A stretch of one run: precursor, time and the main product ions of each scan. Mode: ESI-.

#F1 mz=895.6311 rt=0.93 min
61.9877 40
110.9029 20
119.9437 20
129.0593 100
135.9196 80
141.0186 20
700.4859 20
742.5427 20
771.5296 20
778.5630 20
779.5239 20
779.5632 40
803.5153 20
803.5670 20
818.5814 20
819.4983 20
821.5873 60
822.6307 20
853.5286 60
853.5696 60
853.6024 40
854.4935 20

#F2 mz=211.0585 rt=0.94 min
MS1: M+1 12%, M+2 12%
59.0141 40
61.9889 20
68.9957 40
78.9594 20
96.9570 20
107.0133 20
119.0130 20
129.0546 100
129.0625 20

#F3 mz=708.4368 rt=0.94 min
171.1094 100
225.2197 50
255.2220 50
281.0913 50
281.2468 50
301.2163 50
371.0627 50
461.3456 50
634.4013 100
634.4332 50
648.4258 50

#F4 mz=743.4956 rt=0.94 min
253.2214 31
254.2173 11
255.2288 46
279.2333 13
280.2345 5
281.2492 100
282.2492 58
479.3026 5
480.2968 8
506.3227 8
507.3224 8
691.5228 5

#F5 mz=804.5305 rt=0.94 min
61.9833 4
61.9911 4
129.0577 6
253.2147 6
255.2288 10
267.2306 8
281.2445 16
282.2539 6
480.3029 4
660.5291 6
730.5574 100
731.5452 10
731.5794 4
743.4853 12
743.5466 62
744.5009 4
744.5508 53
745.5134 6
746.4921 4
752.5779 6
754.5181 4
754.5605 8
754.5760 4

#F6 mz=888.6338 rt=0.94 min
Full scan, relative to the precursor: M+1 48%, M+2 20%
129.0546 100
716.5200 11
730.5764 12
744.5469 28
804.5715 6
888.6243 77

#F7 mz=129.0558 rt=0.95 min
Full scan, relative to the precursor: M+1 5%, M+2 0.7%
83.0490 100

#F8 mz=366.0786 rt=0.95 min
59.0098 15
61.9878 100
85.9877 15
116.9298 15
129.0561 74
129.0625 15
130.0654 30
142.0468 30
146.9636 15
156.0655 15
175.0505 15
214.0319 44
238.0476 15
265.1421 15
283.2487 15
284.2570 44
287.1308 15

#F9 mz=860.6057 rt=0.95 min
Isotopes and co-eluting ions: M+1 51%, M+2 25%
129.0546 100
284.2664 5
688.5403 5
716.5125 15
786.5350 8

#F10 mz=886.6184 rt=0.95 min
129.0561 100
141.0204 9
688.5514 9
716.5276 11
742.5009 6
742.5162 9
742.5392 15
860.5838 38
861.5404 6
886.6065 77

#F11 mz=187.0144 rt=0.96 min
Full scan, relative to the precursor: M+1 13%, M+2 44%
57.9609 50
58.9687 50
66.0070 50
115.0216 50
129.0625 100

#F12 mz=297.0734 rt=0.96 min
59.0173 18
61.9900 36
121.0249 18
127.1081 18
129.0561 100
183.0084 18
277.1801 18

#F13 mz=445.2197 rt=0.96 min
59.0108 11
61.9855 6
129.0577 100
151.0353 6
169.0477 11
220.1453 28
220.1579 11
221.1618 43
236.1090 56
237.1227 6
242.0685 6
243.1388 11
249.1881 6
275.1579 23
275.1719 11
281.1030 11
288.0862 6
293.1717 23
297.2373 6
365.2230 6
371.0544 11
372.0593 6
372.1867 6
373.1849 6
373.2094 6
427.2031 11
445.2243 17

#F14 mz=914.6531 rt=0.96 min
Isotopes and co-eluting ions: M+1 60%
129.0561 61
281.2467 8
700.5232 3
742.5275 6
744.5428 3
746.5225 3
770.5425 8
770.5777 11
771.5726 3
773.5293 100
774.5340 15

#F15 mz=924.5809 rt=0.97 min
129.0545 40
141.0203 14
166.9987 7
180.0324 7
742.5351 7
752.5314 7
770.5386 14
770.5699 42
771.5570 14
772.5135 14
773.5293 35
773.5762 14
774.5418 7
850.6247 7
914.5540 14
914.6560 100
914.7070 14
915.0811 7
915.5997 7
915.6465 21
915.6720 14
924.5887 35

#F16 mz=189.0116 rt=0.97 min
79.9577 100

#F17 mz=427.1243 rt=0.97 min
61.9922 67
129.0529 67
171.0229 33
211.1003 67
227.0918 67
339.1479 100
349.3254 33
353.0515 100
383.2904 33
390.9956 33

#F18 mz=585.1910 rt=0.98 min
129.0593 31
146.9602 6
187.0143 6
209.1083 6
227.2104 6
255.2287 12
280.2249 12
281.1053 100
353.0515 6
375.0085 6
375.0276 12
433.2624 6
433.3297 6
471.3223 6
585.1912 6

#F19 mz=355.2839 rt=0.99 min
42.0000 9
59.0184 9
61.9855 37
61.9911 19
79.9590 37
80.9673 9
81.9514 19
82.9453 9
82.9594 19
82.9684 19
93.0349 37
94.0351 9
95.0379 9
115.0262 9
129.0545 100
186.9990 9
195.0425 37
262.0213 28
271.0641 9
272.0876 9
273.0828 19
281.2468 37
283.2628 37
287.0760 9
289.0841 19
328.0638 9
337.0345 19
337.0551 28
338.0490 9
338.0645 28

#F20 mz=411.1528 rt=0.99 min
59.0151 15
78.9145 7
79.9564 7
80.9104 7
111.0554 7
129.0529 7
157.1169 7
195.0327 7
198.0585 7
209.0962 7
211.1146 7
241.0705 54
255.2242 7
266.0947 15
281.0889 7
307.1247 7
315.1924 7
323.1752 15
326.1780 7
333.2839 37
351.0294 7
353.0515 87
354.0529 22
365.2767 22
365.2902 7
365.3842 7
367.1187 7
375.0304 100
376.0161 7
377.2732 15
393.2384 7

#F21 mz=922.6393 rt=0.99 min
61.9844 16
129.0545 82
135.9229 16
141.0187 16
162.9345 16
162.9507 33
163.0314 16
163.8991 16
333.2865 33
353.0621 16
375.0249 16
411.2195 16
750.5362 16
771.5182 33
778.5438 16
845.4487 16
847.5827 16
848.5975 16
848.6548 16
922.6416 100

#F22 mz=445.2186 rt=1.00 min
59.0119 8
71.0131 5
78.9207 3
129.0577 69
130.0637 3
145.1246 3
151.0319 3
169.0460 5
193.1632 3
220.1475 23
221.1535 100
222.1598 6
231.1713 3
236.1090 82
237.1054 8
243.1344 3
275.1673 8
281.0936 5
293.1790 11
371.0626 3
372.0404 3
372.1813 6
373.1986 6
427.2003 3
433.3327 3
445.2185 25

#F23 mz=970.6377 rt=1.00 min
129.0545 67
146.9636 17
163.0404 17
187.0125 17
192.1100 17
211.0513 100
212.0568 17
220.1433 34
221.1535 51
236.0961 51
237.1098 34
239.1284 17
275.1580 17
275.1766 17
281.1101 34
293.1573 17
293.1742 51
372.1841 17
445.2066 34
716.5651 17
744.5583 17
770.5623 17
798.6040 34
819.5267 17
970.6520 51

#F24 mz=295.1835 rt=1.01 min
59.0161 33
61.9876 11
61.9932 11
71.0106 11
73.0185 11
80.9178 11
81.9500 11
92.9222 11
95.0486 11
96.9596 22
98.9552 22
113.0304 11
115.0380 11
119.0481 11
129.0591 33
137.0406 11
142.9573 11
151.0351 11
157.1237 11
165.0846 11
178.0917 11
179.0042 11
192.1136 11
193.1218 22
194.1190 22
199.1393 11
199.1631 11
213.1423 11
220.1429 33
221.1573 72
222.1594 84
223.1616 100
237.1115 33
238.1143 69
251.1902 11

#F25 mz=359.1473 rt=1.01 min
59.0150 100
61.9910 21
77.0383 21
78.9206 11
80.9115 11
125.0929 11
127.1126 11
129.0543 32
134.0388 21
146.9599 11
221.1531 11
222.1510 11
223.1616 11
241.0679 11
266.9637 11
277.1493 11
298.9909 11
359.1441 11

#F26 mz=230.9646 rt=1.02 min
41.9981 11
59.0118 21
61.9899 32
78.9168 100
79.9576 21
80.9178 11
94.9815 21
96.9623 21
129.0160 11
129.0527 21
138.8725 11
151.0057 42
171.1329 11
199.0699 21

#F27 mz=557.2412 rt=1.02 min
80.9166 25
129.0559 50
199.1651 25
236.1086 25
241.0679 100
281.2416 25
283.2623 25
353.0377 50
354.0364 25

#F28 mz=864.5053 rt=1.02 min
78.9156 17
130.0539 6
253.2119 6
255.2170 6
281.2392 17
327.2213 6
327.2365 11
434.0547 6
480.2958 6
716.4810 6
716.5149 28
717.5383 6
718.5286 6
746.5060 6
760.5963 6
768.5573 37
769.5315 6
770.5765 49
771.5558 11
790.5305 100
791.5303 11
791.5580 11
805.5148 6
812.5330 6
813.4946 6
813.5707 6
864.5026 17

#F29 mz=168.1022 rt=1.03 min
52.0176 33
78.9169 100
78.9244 67
82.9567 33
123.0068 33

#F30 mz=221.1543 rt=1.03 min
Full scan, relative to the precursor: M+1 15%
59.0161 11
71.0508 5
77.0383 11
78.9131 5
79.9639 5
80.9179 11
116.9327 11
148.0522 11
149.0524 5
149.0627 11
164.0860 5
205.1264 11
206.1278 11
221.1574 100

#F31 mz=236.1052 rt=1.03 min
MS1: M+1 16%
59.0118 3
63.9602 17
78.9156 3
79.9614 10
80.9672 3
93.0334 3
116.0531 20
148.0505 13
164.0878 3
177.0937 100
190.0954 7
192.1137 34
203.0708 3
206.1319 3
217.0890 7
218.0984 7
220.1514 3
221.1553 30
236.1044 7

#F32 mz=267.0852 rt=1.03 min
80.9166 40
96.9555 20
98.9609 40
116.0409 20
129.0496 20
148.0471 20
177.0900 100
177.1012 20
192.1176 100

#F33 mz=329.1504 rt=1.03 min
59.0161 25
71.0106 25
77.0408 50
93.0293 25
93.0388 50
121.0372 50
127.1111 50
129.0528 75
134.0339 25
205.1566 25
220.1472 50
221.1511 100
236.1066 100
250.7340 25

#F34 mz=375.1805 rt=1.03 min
44.9984 9
59.0107 9
61.9855 3
78.9194 6
80.9166 100
129.0591 12
220.1493 6
221.1574 49
236.1022 49
237.1008 3
272.0826 3
293.1786 9

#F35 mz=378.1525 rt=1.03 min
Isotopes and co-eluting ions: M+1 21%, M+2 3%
61.9866 86
71.0106 10
78.9169 30
80.9217 20
84.9743 10
129.0496 10
220.1493 20
221.1595 56
231.1817 10
236.1066 100
275.1599 20
293.1618 10
293.1762 10
375.0408 30

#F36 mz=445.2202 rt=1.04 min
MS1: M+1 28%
59.0118 5
59.0205 5
71.0141 8
78.9194 5
129.0575 21
220.1451 13
221.1574 50
222.1574 5
223.0610 5
236.1044 100
275.1553 5
275.1786 11
293.1738 30
445.2179 11

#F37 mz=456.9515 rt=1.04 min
83.0476 11
100.9317 11
119.9482 11
129.0480 33
129.0591 44
151.0352 11
188.0359 11
220.1493 44
221.1532 55
236.1044 95
237.1138 11
275.1599 11
293.1618 11
353.0484 100
354.0339 11
355.0366 11
355.0578 22
355.0737 11
372.0480 11
372.0643 22
373.0542 11
375.0299 33
445.2238 11

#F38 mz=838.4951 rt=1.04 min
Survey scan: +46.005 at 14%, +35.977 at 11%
78.9169 15
129.0512 8
236.1066 8
253.2143 8
255.2329 8
281.2464 23
281.2606 8
353.0484 23
372.0589 8
375.0299 8
742.4960 8
742.5381 38
742.5611 8
743.5455 8
744.5075 30
744.5573 100
745.5622 23
764.5156 8
788.5212 8
838.4877 15

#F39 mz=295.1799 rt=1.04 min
78.9181 5
96.9596 5
129.0575 5
192.1117 7
194.1249 5
205.1284 7
217.0952 5
218.0922 7
220.1493 67
221.1532 100
222.1574 9
223.1596 12
236.1044 45
237.1051 5
238.1101 7

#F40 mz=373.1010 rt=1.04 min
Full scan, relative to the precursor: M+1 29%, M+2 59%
59.0107 7
78.9206 100
91.0182 7
93.0388 14
129.0528 14
158.9857 14
165.8927 7
220.1388 7
221.1470 14
222.1532 22
223.1575 14
236.0914 7
355.0737 7

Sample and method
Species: Homo sapiens
Mass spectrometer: ABI Sciex 6600 TripleTOF
Strain: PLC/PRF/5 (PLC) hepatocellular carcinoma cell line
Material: Cultured cells
Genotype: wild type
Sample: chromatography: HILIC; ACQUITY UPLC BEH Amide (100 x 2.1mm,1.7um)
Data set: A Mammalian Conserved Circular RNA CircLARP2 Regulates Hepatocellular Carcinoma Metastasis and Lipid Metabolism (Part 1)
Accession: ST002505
